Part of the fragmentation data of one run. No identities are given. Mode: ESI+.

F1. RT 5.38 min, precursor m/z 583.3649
[401.1991, 48]
[583.3670, 1000]

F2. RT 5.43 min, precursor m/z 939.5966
[661.4073, 18]
[662.4105, 6]
[939.5973, 1000]

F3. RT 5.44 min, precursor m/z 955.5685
[887.5728, 43]
[955.5709, 1000]

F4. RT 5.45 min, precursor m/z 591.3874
[419.2450, 26]
[479.2637, 123]
[480.2629, 43]
[481.2714, 44]
[531.3737, 16]
[533.3776, 17]
[591.3864, 1000]

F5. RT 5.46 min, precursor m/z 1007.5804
[939.5962, 1000]
[940.6010, 525]
[941.6044, 193]
[942.6011, 55]

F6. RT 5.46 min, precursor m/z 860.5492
[286.1803, 35]
[296.1692, 40]
[314.1762, 135]
[315.1780, 38]
[332.1859, 94]
[342.1721, 48]
[354.1713, 45]
[360.1807, 57]
[378.1897, 67]
[415.1803, 40]
[420.2098, 38]
[471.2332, 48]
[516.2599, 46]
[527.2940, 82]
[628.3862, 47]
[688.4000, 44]
[740.5074, 46]
[741.5192, 71]
[798.5120, 106]
[800.5312, 106]
[801.5357, 60]
[858.5345, 304]
[860.5493, 1000]

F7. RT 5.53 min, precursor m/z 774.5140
[226.9499, 131]
[242.1495, 52]
[260.1677, 71]
[270.1497, 64]
[277.0997, 68]
[288.1615, 42]
[289.1571, 67]
[306.1675, 56]
[316.1591, 45]
[334.1609, 123]
[352.1784, 41]
[362.9227, 54]
[542.3484, 56]
[600.3525, 43]
[602.3705, 88]
[603.3826, 37]
[654.4772, 71]
[655.4774, 44]
[657.4868, 94]
[658.4722, 63]
[714.4874, 150]
[715.4915, 106]
[771.5317, 49]
[772.5015, 196]
[774.5129, 1000]

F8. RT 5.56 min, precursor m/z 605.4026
[161.0548, 10]
[179.0636, 11]
[225.0739, 22]
[281.1415, 10]
[321.1340, 12]
[381.1530, 14]
[433.2631, 22]
[489.3137, 14]
[490.3110, 9]
[493.2780, 115]
[494.2778, 27]
[545.3796, 49]
[546.3845, 24]
[547.3890, 8]
[602.4379, 14]
[603.4324, 10]
[605.4023, 1000]

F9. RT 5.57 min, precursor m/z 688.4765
[187.0748, 29]
[205.0851, 38]
[233.0824, 37]
[244.1341, 41]
[251.0923, 196]
[262.1443, 43]
[269.1061, 56]
[290.1423, 39]
[308.1521, 58]
[404.2014, 56]
[516.3326, 100]
[517.3301, 97]
[519.2863, 54]
[574.3263, 34]
[576.3417, 58]
[626.4344, 45]
[628.4545, 167]
[629.4588, 82]
[631.4198, 89]
[632.4365, 47]
[685.4438, 30]
[686.4603, 218]
[688.4728, 1000]

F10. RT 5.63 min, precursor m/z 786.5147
[226.9458, 23]
[254.1592, 32]
[255.1488, 17]
[282.1525, 49]
[300.1623, 88]
[301.1607, 17]
[310.1374, 16]
[318.1721, 89]
[328.1609, 36]
[329.1563, 15]
[346.1673, 133]
[347.1650, 41]
[364.1720, 32]
[442.2275, 28]
[502.2380, 22]
[554.3417, 66]
[555.3415, 18]
[614.3698, 84]
[615.3696, 29]
[666.4717, 55]
[667.4826, 19]
[674.3849, 28]
[675.3968, 15]
[705.5441, 19]
[726.4897, 99]
[727.5120, 88]
[728.5217, 25]
[784.5594, 23]
[786.5144, 1000]

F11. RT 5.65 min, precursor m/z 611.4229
[611.4254, 1000]

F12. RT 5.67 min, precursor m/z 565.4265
[158.9599, 33]
[226.9513, 113]
[565.4249, 1000]

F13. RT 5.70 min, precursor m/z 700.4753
[226.9514, 138]
[256.1342, 30]
[274.1429, 61]
[302.1413, 35]
[320.1488, 60]
[321.1557, 36]
[362.9241, 99]
[416.2076, 76]
[501.3219, 29]
[528.3305, 116]
[529.3308, 47]
[565.4180, 42]
[588.3568, 91]
[640.4518, 126]
[641.4590, 94]
[700.4758, 1000]

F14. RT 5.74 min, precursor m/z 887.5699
[571.3085, 12]
[725.5117, 72]
[726.5256, 40]
[727.5180, 8]
[887.5709, 1000]

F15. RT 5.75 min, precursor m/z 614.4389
[390.1891, 130]
[502.3108, 158]
[503.3195, 34]
[611.4263, 23]
[614.4402, 1000]

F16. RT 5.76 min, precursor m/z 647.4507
[517.3129, 32]
[535.3200, 194]
[645.3718, 42]
[647.4488, 1000]

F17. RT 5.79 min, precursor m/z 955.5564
[645.3511, 43]
[725.5084, 55]
[887.5728, 1000]
[888.5740, 529]
[889.5775, 120]
[890.5798, 37]
[909.5472, 101]
[953.6080, 36]

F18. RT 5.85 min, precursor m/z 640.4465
[226.9505, 47]
[640.4437, 1000]

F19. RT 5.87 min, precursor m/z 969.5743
[226.9498, 41]
[362.9191, 30]
[430.9122, 68]
[645.3488, 84]
[667.3240, 30]
[739.5298, 55]
[901.5854, 1000]
[902.5891, 506]
[903.5934, 156]
[904.5892, 34]
[923.5728, 88]
[924.5757, 63]

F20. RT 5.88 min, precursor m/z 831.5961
[226.9532, 102]
[267.0873, 84]
[352.8924, 51]
[362.9240, 51]
[607.3443, 65]
[608.3442, 49]
[719.4697, 143]
[720.4738, 81]
[828.5499, 45]
[829.5707, 50]
[831.5922, 1000]

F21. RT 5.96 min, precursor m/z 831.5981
[607.3503, 32]
[719.4752, 65]
[829.5741, 1000]
[831.5917, 511]

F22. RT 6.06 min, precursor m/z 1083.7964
[313.1836, 522]
[314.1861, 68]
[553.3935, 1000]
[554.3965, 310]
[555.3926, 102]

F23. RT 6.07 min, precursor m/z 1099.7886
[313.1835, 399]
[314.1861, 53]
[553.3928, 1000]
[554.3953, 287]
[555.3914, 86]
[569.3818, 46]

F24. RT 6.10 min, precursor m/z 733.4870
[233.0822, 98]
[261.0744, 56]
[279.0875, 176]
[281.0902, 53]
[297.1001, 53]
[353.1600, 39]
[449.2084, 37]
[561.3415, 78]
[673.4635, 73]
[674.4766, 59]
[730.5200, 155]
[731.5331, 72]
[733.4896, 1000]

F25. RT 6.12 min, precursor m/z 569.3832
[226.9486, 58]
[401.2014, 19]
[569.3826, 1000]

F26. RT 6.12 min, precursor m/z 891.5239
[226.9500, 15]
[270.9812, 35]
[327.2282, 42]
[329.0279, 29]
[569.4326, 26]
[570.4359, 17]
[609.2673, 476]
[610.2734, 155]
[611.2777, 42]
[891.5245, 1000]

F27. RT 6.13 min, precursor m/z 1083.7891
[313.1803, 379]
[314.1814, 65]
[553.3886, 1000]
[554.3938, 352]
[555.3883, 108]
[891.5197, 34]

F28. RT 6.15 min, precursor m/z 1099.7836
[313.1827, 369]
[314.1846, 37]
[553.3885, 1000]
[554.3907, 261]
[555.3889, 110]
[569.3751, 68]
[609.2718, 43]
[891.5254, 246]
[892.5293, 100]
[893.5269, 77]
[894.5167, 55]
[959.5059, 32]
[960.5208, 35]
[1095.7546, 32]

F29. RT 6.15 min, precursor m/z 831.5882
[221.0798, 42]
[260.1666, 33]
[267.0863, 104]
[277.1068, 75]
[288.1628, 55]
[295.1176, 95]
[306.1711, 76]
[316.1535, 51]
[334.1674, 62]
[374.1732, 33]
[546.3076, 51]
[591.4191, 48]
[592.4294, 45]
[598.4037, 47]
[656.4120, 57]
[657.4180, 52]
[658.4316, 63]
[710.5396, 42]
[711.5372, 31]
[716.4383, 33]
[718.4506, 42]
[719.4720, 99]
[720.4757, 42]
[721.4795, 31]
[754.4998, 48]
[755.5009, 153]
[756.5087, 99]
[757.5081, 40]
[768.5336, 66]
[769.5402, 56]
[770.5555, 136]
[771.5700, 53]
[773.5166, 36]
[828.5608, 437]
[829.5659, 406]
[831.5900, 1000]

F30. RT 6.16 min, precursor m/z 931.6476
[243.1044, 24]
[259.1004, 70]
[277.1078, 67]
[287.0939, 62]
[288.0924, 24]
[295.1173, 23]
[305.1040, 193]
[323.1131, 243]
[324.1189, 45]
[349.1725, 27]
[362.1644, 50]
[647.3837, 28]
[697.4830, 24]
[699.4800, 44]
[700.4827, 42]
[756.5383, 24]
[757.5284, 26]
[759.5046, 94]
[811.6021, 33]
[812.6094, 22]
[817.5687, 30]
[819.5192, 24]
[865.5060, 107]
[866.5096, 97]
[868.6671, 61]
[869.6292, 94]
[870.6461, 30]
[871.6340, 104]
[872.6354, 100]
[873.6301, 22]
[927.6143, 64]
[928.6772, 298]
[929.6708, 266]
[931.6492, 1000]

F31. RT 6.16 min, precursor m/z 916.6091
[314.1748, 16]
[378.2029, 15]
[645.3408, 15]
[744.4692, 21]
[753.5504, 130]
[754.5538, 37]
[856.5959, 26]
[857.5956, 21]
[912.6215, 20]
[914.6039, 61]
[916.6080, 1000]

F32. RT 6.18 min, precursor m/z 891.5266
[270.9836, 38]
[327.2279, 33]
[329.0262, 31]
[507.3308, 15]
[609.2665, 422]
[610.2711, 130]
[611.2671, 28]
[891.5227, 1000]

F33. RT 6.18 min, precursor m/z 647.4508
[423.1986, 35]
[461.2452, 10]
[535.3233, 140]
[536.3274, 38]
[537.3424, 27]
[647.4481, 1000]

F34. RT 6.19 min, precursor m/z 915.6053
[415.2221, 46]
[753.5491, 72]
[754.5460, 32]
[856.5970, 33]
[911.6244, 48]
[912.6384, 56]
[913.6311, 34]
[915.5995, 1000]

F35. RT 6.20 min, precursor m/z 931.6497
[213.0893, 25]
[231.0964, 27]
[241.0890, 27]
[259.0925, 74]
[261.1140, 25]
[277.1081, 69]
[287.0923, 91]
[288.0967, 29]
[305.1014, 114]
[306.1078, 27]
[323.1119, 205]
[324.1184, 59]
[362.1600, 23]
[563.3624, 21]
[583.2479, 35]
[587.3467, 38]
[609.2636, 25]
[699.4788, 36]
[700.4718, 25]
[756.5322, 32]
[757.5325, 25]
[759.5021, 74]
[760.5085, 22]
[812.6201, 22]
[816.5559, 32]
[819.5178, 26]
[865.5089, 119]
[866.5046, 61]
[868.6539, 37]
[869.6351, 39]
[871.6242, 131]
[872.6332, 78]
[927.6435, 40]
[928.6741, 288]
[929.6714, 270]
[931.6450, 1000]

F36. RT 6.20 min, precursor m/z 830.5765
[249.0744, 31]
[270.1503, 26]
[277.1049, 39]
[288.1621, 66]
[295.1185, 25]
[306.1733, 36]
[307.1601, 28]
[316.1569, 68]
[334.1651, 117]
[335.1770, 33]
[486.2832, 51]
[546.3036, 29]
[598.4090, 73]
[599.4018, 29]
[607.3439, 35]
[656.4096, 53]
[658.4293, 90]
[659.4240, 53]
[660.4460, 32]
[710.5336, 52]
[711.5334, 26]
[719.4681, 111]
[720.4745, 45]
[761.4843, 48]
[762.4813, 27]
[768.5420, 37]
[769.5430, 37]
[770.5499, 120]
[771.5557, 64]
[772.5677, 28]
[828.5558, 277]
[830.5728, 1000]

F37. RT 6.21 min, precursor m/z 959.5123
[609.2660, 210]
[610.2730, 56]
[891.5207, 1000]
[892.5253, 430]
[893.5231, 150]
[894.5240, 42]

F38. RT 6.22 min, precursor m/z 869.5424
[379.2824, 183]
[380.2828, 58]
[507.3265, 50]
[583.2565, 130]
[605.2931, 200]
[606.3053, 95]
[643.5262, 1000]
[644.5298, 450]
[645.5311, 84]
[803.5510, 67]
[865.5115, 311]
[866.5148, 220]
[867.5167, 80]
[869.5412, 325]

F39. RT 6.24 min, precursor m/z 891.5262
[270.9854, 32]
[327.2273, 31]
[329.0298, 33]
[609.2698, 454]
[610.2729, 137]
[611.2700, 53]
[891.5253, 1000]

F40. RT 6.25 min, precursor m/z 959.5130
[609.2665, 225]
[610.2674, 73]
[891.5234, 1000]
[892.5253, 542]
[893.5273, 204]
[894.5221, 50]

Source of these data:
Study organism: Actnobacteria
Mass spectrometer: Bruker micrOTOF-QII
Preparation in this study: Marine actinobacterial strains cultured and extracted; analysed by LC-MS on a Bruker micrOTOF-QII.
Sample: strain: CNX733; method: Bruker micrOTOF-QII LC-MS
Data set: Actinobacteria - 1000Strains
